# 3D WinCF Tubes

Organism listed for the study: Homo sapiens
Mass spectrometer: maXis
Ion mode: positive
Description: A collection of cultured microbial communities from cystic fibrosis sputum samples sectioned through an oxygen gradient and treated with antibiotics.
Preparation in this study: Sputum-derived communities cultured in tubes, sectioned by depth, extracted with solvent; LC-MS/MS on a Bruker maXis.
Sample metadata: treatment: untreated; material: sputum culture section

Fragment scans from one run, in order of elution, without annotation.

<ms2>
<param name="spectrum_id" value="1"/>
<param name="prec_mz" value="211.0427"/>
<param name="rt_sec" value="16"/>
<mz_values>211.043 197.026 196.022 183.053 182.046 181.038 169.035 168.034 167.027 141.027</mz_values>
<intensity_values>23 9 33 22 7 9 14 100 6 6</intensity_values>
</ms2>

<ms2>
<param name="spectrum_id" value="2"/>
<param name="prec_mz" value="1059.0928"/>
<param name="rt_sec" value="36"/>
<mz_values>925.017 924.011 923.013 922.013 139.095 138.090 122.067 121.064 103.052 93.070</mz_values>
<intensity_values>5 7 25 30 31 100 12 66 10 7</intensity_values>
</ms2>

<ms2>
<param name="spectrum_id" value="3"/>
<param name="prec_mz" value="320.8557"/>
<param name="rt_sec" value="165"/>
<mz_values>284.158 254.147 226.156 206.093 173.093 164.087 137.039 129.101 110.073 98.063</mz_values>
<intensity_values>25 34 33 100 23 22 23 63 24 23</intensity_values>
</ms2>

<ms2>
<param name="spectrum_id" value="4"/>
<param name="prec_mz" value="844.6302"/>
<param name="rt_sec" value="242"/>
<mz_values>822.686 818.837 761.394 710.198 669.530 605.222 521.004 516.386 190.017 82.945</mz_values>
<intensity_values>78 82 87 100 79 84 79 99 83 78</intensity_values>
</ms2>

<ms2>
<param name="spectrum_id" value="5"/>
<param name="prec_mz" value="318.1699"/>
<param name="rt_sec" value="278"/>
<mz_values>300.158 256.165 200.101 186.091 184.074 183.067 173.079 172.076 160.075 159.069</mz_values>
<intensity_values>19 26 16 23 31 29 19 42 19 100</intensity_values>
</ms2>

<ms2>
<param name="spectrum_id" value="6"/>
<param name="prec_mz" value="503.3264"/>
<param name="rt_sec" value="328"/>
<mz_values>399.248 399.176 375.205 261.166 260.163 245.171 244.168 229.071 206.025 182.905</mz_values>
<intensity_values>8 7 8 18 67 15 100 8 8 7</intensity_values>
</ms2>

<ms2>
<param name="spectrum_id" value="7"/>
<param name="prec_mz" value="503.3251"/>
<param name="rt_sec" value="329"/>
<mz_values>355.184 261.164 260.164 245.173 244.214 244.169 243.154 225.099 198.853 169.990</mz_values>
<intensity_values>9 29 100 35 10 96 10 9 9 9</intensity_values>
</ms2>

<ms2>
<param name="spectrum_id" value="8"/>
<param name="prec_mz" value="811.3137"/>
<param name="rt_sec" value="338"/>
<mz_values>611.012 427.132 426.142 425.137 424.934 409.160 353.097 184.071 179.009 120.986</mz_values>
<intensity_values>13 15 51 100 13 15 14 21 12 13</intensity_values>
</ms2>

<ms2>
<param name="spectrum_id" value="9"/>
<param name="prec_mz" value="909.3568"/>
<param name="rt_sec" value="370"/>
<mz_values>559.307 499.171 495.148 491.125 468.197 438.248 438.194 437.194 283.013 104.108</mz_values>
<intensity_values>12 13 23 26 12 11 16 100 10 11</intensity_values>
</ms2>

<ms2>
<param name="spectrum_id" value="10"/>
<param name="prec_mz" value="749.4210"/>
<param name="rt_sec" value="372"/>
<mz_values>514.242 511.119 479.952 438.196 437.195 358.199 335.217 197.113 184.074 119.091</mz_values>
<intensity_values>13 13 14 26 100 13 14 13 21 16</intensity_values>
</ms2>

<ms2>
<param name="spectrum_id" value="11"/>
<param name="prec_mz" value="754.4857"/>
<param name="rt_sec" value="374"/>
<mz_values>473.183 454.174 439.206 438.262 438.195 437.273 437.193 394.990 184.074 111.007</mz_values>
<intensity_values>5 7 16 6 24 6 100 5 9 6</intensity_values>
</ms2>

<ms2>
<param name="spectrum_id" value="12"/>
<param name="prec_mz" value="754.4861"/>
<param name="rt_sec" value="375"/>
<mz_values>475.213 453.172 438.199 437.196 363.193 357.142 348.925 302.309 184.077 106.060</mz_values>
<intensity_values>6 6 31 100 7 9 6 6 11 6</intensity_values>
</ms2>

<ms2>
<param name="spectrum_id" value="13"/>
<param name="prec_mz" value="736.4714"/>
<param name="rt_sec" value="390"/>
<mz_values>607.801 580.187 549.484 475.204 438.202 437.193 437.137 202.989 184.073 149.018</mz_values>
<intensity_values>12 13 15 12 42 100 13 15 39 12</intensity_values>
</ms2>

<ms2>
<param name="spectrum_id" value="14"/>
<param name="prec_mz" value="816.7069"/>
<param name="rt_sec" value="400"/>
<mz_values>641.035 550.024 493.089 378.227 261.125 185.075 184.074 171.134 161.871 147.061</mz_values>
<intensity_values>19 12 15 12 13 18 100 12 12 11</intensity_values>
</ms2>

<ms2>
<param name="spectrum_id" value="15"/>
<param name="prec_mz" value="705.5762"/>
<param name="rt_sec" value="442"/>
<mz_values>367.285 365.285 364.282 185.077 184.073</mz_values>
<intensity_values>3 13 72 17 100</intensity_values>
</ms2>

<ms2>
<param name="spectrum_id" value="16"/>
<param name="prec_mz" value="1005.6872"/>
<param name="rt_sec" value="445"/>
<mz_values>604.305 546.352 526.279 525.373 524.372 506.362 400.218 262.086 258.111 222.023</mz_values>
<intensity_values>13 30 17 67 100 15 14 16 13 15</intensity_values>
</ms2>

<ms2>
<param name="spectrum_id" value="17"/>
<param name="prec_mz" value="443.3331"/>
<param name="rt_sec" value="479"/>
<mz_values>443.332 441.355 287.242 275.007 189.007 184.071 159.115 113.037 84.082 80.972</mz_values>
<intensity_values>100 12 16 13 13 15 14 17 13 14</intensity_values>
</ms2>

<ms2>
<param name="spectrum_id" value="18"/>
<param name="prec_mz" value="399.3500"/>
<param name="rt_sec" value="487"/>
<mz_values>326.341 311.296 298.276 297.203 228.149 184.073 140.069 122.102 121.106 121.061</mz_values>
<intensity_values>45 90 100 44 46 86 51 55 49 54</intensity_values>
</ms2>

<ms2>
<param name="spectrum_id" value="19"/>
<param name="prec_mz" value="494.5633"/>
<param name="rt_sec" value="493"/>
<mz_values>494.564 442.799 409.316 385.303 351.209 341.300 334.274 282.041 127.085 110.073</mz_values>
<intensity_values>100 15 26 14 14 19 14 18 14 18</intensity_values>
</ms2>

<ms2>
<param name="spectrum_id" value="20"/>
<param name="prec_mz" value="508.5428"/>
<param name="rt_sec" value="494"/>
<mz_values>508.545 452.336 370.342 369.336 319.223 309.198 284.298 277.744 242.089 217.954</mz_values>
<intensity_values>100 19 13 28 17 12 13 14 12 13</intensity_values>
</ms2>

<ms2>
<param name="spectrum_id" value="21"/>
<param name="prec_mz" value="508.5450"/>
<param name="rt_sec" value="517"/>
<mz_values>508.545 494.546 337.115 256.272 229.057 213.035 184.071 172.169 104.112 102.093</mz_values>
<intensity_values>100 8 7 11 7 8 7 8 10 8</intensity_values>
</ms2>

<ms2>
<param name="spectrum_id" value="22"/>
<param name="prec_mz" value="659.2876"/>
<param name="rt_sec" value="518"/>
<mz_values>659.286 639.313 583.243 582.242 527.194 357.669 337.035 196.135 177.110 128.100</mz_values>
<intensity_values>100 12 18 14 6 5 6 6 6 6</intensity_values>
</ms2>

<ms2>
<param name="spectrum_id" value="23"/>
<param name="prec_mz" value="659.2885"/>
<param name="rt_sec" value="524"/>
<mz_values>659.284 639.299 633.672 583.242 582.251 313.122 298.121 271.138 184.068 109.101</mz_values>
<intensity_values>100 24 17 18 15 15 16 14 14 14</intensity_values>
</ms2>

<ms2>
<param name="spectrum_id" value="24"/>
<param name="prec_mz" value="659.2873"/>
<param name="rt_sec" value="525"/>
<mz_values>659.282 638.296 603.608 593.381 583.251 479.251 455.441 297.102 274.105 184.073</mz_values>
<intensity_values>100 14 10 10 10 10 11 13 10 29</intensity_values>
</ms2>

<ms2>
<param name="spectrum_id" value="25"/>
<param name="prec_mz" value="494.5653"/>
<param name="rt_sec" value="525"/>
<mz_values>494.564 492.558 461.276 456.061 368.383 242.280 217.086 185.087 148.114 85.100</mz_values>
<intensity_values>100 10 6 7 7 10 6 7 6 7</intensity_values>
</ms2>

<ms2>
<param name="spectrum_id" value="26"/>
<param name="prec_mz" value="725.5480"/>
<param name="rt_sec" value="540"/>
<mz_values>725.549 666.480 545.510 544.503 542.490 361.272 338.274 337.277 185.077 184.072</mz_values>
<intensity_values>37 28 28 22 23 31 24 28 46 100</intensity_values>
</ms2>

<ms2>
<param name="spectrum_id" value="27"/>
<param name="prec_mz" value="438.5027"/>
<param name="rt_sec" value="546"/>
<mz_values>438.503 330.148 219.107 192.996 188.150 166.063 139.111 131.085 124.120 105.075</mz_values>
<intensity_values>100 15 17 15 15 14 17 17 16 17</intensity_values>
</ms2>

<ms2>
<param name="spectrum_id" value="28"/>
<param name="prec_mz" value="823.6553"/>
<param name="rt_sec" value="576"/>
<mz_values>765.500 756.547 641.502 639.495 441.334 424.329 423.321 306.978 305.984 184.074</mz_values>
<intensity_values>20 14 14 25 20 14 100 14 26 53</intensity_values>
</ms2>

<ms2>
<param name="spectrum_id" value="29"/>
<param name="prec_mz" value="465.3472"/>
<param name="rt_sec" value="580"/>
<mz_values>423.307 406.295 405.291 394.425 378.301 377.297 326.306 243.285 242.285 214.258</mz_values>
<intensity_values>35 74 61 23 26 100 30 23 22 27</intensity_values>
</ms2>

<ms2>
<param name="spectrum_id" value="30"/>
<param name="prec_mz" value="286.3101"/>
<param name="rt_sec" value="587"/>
<mz_values>216.098 214.077 202.090 188.070 187.055 186.055 175.063 147.071 146.059 67.055</mz_values>
<intensity_values>15 15 16 43 15 66 100 54 38 18</intensity_values>
</ms2>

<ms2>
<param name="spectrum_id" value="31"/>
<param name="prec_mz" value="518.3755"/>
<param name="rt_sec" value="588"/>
<mz_values>516.481 515.347 449.400 417.262 362.189 361.192 316.186 305.127 271.325 270.318</mz_values>
<intensity_values>18 20 17 64 33 100 18 40 18 17</intensity_values>
</ms2>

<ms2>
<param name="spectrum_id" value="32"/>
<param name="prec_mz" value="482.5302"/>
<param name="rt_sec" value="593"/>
<mz_values>482.529 480.553 464.516 341.337 284.299 283.194 254.280 228.266 208.137 156.141</mz_values>
<intensity_values>56 100 13 14 14 14 13 15 14 13</intensity_values>
</ms2>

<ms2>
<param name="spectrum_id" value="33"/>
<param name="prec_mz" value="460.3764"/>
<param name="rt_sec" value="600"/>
<mz_values>460.376 419.335 418.328 411.277 291.117 184.071 165.111 161.136 150.127 125.069</mz_values>
<intensity_values>100 17 39 16 15 18 17 18 17 14</intensity_values>
</ms2>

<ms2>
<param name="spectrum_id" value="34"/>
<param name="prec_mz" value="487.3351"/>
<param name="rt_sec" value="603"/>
<mz_values>484.535 431.276 400.787 375.206 320.154 319.145 159.018 140.083 100.115 84.053</mz_values>
<intensity_values>49 61 38 100 50 64 37 35 33 44</intensity_values>
</ms2>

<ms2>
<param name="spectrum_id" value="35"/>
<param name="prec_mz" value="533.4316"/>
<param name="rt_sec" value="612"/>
<mz_values>533.431 530.524 491.384 360.029 284.295 270.307 256.271 161.823 144.135 138.058</mz_values>
<intensity_values>89 67 69 42 100 60 45 46 42 49</intensity_values>
</ms2>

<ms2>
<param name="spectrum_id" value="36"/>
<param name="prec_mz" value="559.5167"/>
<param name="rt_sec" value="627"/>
<mz_values>559.516 542.210 519.412 424.312 406.340 364.339 311.286 289.173 282.271 118.085</mz_values>
<intensity_values>100 8 11 8 9 8 8 8 9 8</intensity_values>
</ms2>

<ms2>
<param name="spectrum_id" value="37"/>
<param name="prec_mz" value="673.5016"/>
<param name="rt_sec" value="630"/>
<mz_values>673.500 671.613 658.583 547.300 335.224 241.271 177.126 165.112 133.085 96.055</mz_values>
<intensity_values>100 14 14 13 10 10 11 11 10 13</intensity_values>
</ms2>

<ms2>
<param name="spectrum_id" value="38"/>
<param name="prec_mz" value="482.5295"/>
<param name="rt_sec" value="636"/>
<mz_values>482.531 480.546 480.515 322.355 268.307 256.258 255.289 254.287 242.272 228.227</mz_values>
<intensity_values>38 70 100 26 19 24 21 28 14 19</intensity_values>
</ms2>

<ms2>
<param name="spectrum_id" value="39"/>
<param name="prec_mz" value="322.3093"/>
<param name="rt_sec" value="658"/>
<mz_values>322.309 263.146 248.149 224.083 184.897 183.080 166.122 137.087 111.101 97.050</mz_values>
<intensity_values>100 8 8 8 9 8 8 8 9 11</intensity_values>
</ms2>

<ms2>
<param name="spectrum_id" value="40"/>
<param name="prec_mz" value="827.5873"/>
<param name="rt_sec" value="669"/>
<mz_values>827.586 820.546 769.487 756.548 742.530 697.478 645.486 348.155 305.276 285.247</mz_values>
<intensity_values>100 12 16 14 12 14 13 12 13 15</intensity_values>
</ms2>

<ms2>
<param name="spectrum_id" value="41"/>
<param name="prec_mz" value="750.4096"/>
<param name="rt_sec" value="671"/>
<mz_values>712.386 711.389 710.387 709.382 690.641 616.492 445.285 277.209 184.073 95.086</mz_values>
<intensity_values>50 46 42 100 18 20 17 16 33 18</intensity_values>
</ms2>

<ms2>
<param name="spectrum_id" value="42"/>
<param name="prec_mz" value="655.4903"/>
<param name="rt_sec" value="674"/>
<mz_values>655.488 565.557 339.292 297.297 282.277 192.085 161.130 131.091 120.084 97.096</mz_values>
<intensity_values>100 13 15 12 14 12 14 13 12 12</intensity_values>
</ms2>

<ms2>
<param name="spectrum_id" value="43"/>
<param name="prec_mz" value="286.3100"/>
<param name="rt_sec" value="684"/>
<mz_values>214.121 188.069 186.056 175.061 165.078 159.055 159.018 147.068 146.060 124.086</mz_values>
<intensity_values>16 40 92 100 20 14 16 26 26 16</intensity_values>
</ms2>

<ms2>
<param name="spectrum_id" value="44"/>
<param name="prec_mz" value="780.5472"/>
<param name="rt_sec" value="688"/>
<mz_values>780.557 777.585 723.487 722.479 721.477 597.584 597.480 576.505 184.074 146.981</mz_values>
<intensity_values>64 19 36 43 32 21 38 22 36 100</intensity_values>
</ms2>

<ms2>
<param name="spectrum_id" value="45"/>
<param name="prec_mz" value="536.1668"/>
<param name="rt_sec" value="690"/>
<mz_values>534.566 533.546 301.065 300.063 299.305 299.062 282.278 281.295 281.052 167.055</mz_values>
<intensity_values>27 22 20 22 20 100 28 25 25 21</intensity_values>
</ms2>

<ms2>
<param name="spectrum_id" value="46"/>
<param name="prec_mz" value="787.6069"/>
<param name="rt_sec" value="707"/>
<mz_values>787.605 785.616 784.697 784.604 783.579 747.499 649.508 185.074 184.074 164.008</mz_values>
<intensity_values>34 32 18 20 26 18 31 38 100 48</intensity_values>
</ms2>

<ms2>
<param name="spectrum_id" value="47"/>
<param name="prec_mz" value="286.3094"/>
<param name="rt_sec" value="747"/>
<mz_values>211.069 202.081 188.069 186.055 175.062 147.067 146.063 136.086 123.076 48.023</mz_values>
<intensity_values>16 18 33 100 63 24 39 14 15 18</intensity_values>
</ms2>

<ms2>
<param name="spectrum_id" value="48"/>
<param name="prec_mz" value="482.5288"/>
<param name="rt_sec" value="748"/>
<mz_values>482.527 480.549 465.519 441.293 314.844 254.282 240.270 228.229 197.065 85.100</mz_values>
<intensity_values>100 75 13 13 11 16 15 12 12 14</intensity_values>
</ms2>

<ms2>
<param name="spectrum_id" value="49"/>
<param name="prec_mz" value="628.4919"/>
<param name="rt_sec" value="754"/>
<mz_values>562.523 561.504 560.504 558.971 483.244 466.296 437.198 323.115 313.279 259.715</mz_values>
<intensity_values>15 34 100 8 8 8 9 8 12 9</intensity_values>
</ms2>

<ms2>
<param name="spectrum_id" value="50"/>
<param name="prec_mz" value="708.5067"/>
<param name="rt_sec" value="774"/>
<mz_values>664.452 663.452 639.485 608.382 607.385 553.324 551.328 550.188 495.264 184.077</mz_values>
<intensity_values>42 65 21 37 100 20 93 21 63 27</intensity_values>
</ms2>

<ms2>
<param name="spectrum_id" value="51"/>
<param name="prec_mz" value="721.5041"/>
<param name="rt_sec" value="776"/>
<mz_values>721.501 686.425 685.431 666.482 607.387 577.528 551.331 542.484 184.069 162.047</mz_values>
<intensity_values>11 16 100 10 13 9 12 16 20 9</intensity_values>
</ms2>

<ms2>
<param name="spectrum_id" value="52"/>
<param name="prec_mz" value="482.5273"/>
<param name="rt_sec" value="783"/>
<mz_values>482.527 480.549 464.517 463.391 409.455 242.285 241.004 226.246 162.049 112.107</mz_values>
<intensity_values>65 100 19 15 15 14 14 13 13 12</intensity_values>
</ms2>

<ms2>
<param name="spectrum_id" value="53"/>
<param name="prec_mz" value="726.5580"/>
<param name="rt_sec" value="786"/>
<mz_values>687.434 686.439 685.438 667.489 666.482 627.534 543.493 542.494 186.846 146.984</mz_values>
<intensity_values>25 63 100 8 41 7 19 14 10 14</intensity_values>
</ms2>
